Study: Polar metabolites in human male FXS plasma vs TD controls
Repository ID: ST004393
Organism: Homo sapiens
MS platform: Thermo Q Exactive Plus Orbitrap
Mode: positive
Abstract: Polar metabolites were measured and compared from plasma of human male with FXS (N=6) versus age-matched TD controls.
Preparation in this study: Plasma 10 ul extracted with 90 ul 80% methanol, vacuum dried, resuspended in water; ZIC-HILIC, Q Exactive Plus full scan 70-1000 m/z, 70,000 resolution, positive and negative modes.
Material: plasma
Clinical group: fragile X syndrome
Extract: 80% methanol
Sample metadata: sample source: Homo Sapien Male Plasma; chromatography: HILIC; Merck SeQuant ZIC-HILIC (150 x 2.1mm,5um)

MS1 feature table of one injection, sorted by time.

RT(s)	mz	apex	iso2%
902	126.103	2.7e5	-
902	142.123	6.1e4	-
902	166.064	5.6e4	-
902	188.092	4.5e4	-
903	222.116	6.9e4	-
905	739.965	2.0e5	-
905	959.383	6.6e4	-
906	140.082	5.8e4	-
906	159.076	5.8e4	-
906	213.123	5.3e4	-
906	119.060	5.1e4	-
907	170.129	5.3e4	-
912	100.051	5.0e4	-
912	134.118	5.0e4	-
913	119.086	1.0e5	-
916	966.664	6.5e4	-
916	118.091	5.9e4	-
916	172.133	4.5e4	-
918	147.076	6.0e4	-
918	72.045	5.0e4	-
920	124.041	1.5e5	-
920	657.234	6.6e4	-
922	156.138	5.0e4	-
923	140.082	5.6e4	-
923	170.129	4.9e4	-
925	173.128	4.9e4	-
926	94.066	5.3e4	-
926	75.056	4.7e4	-
928	199.108	5.3e4	-
931	168.065	4.5e4	-
932	126.103	2.7e5	-
932	182.023	5.7e4	-
932	142.106	4.8e4	-
933	118.091	6.3e4	-
933	122.006	5.8e4	-
933	239.149	4.6e4	-
936	166.064	5.2e4	-
939	220.925	4.5e4	-
941	94.065	5.6e4	-
941	128.090	4.5e4	-
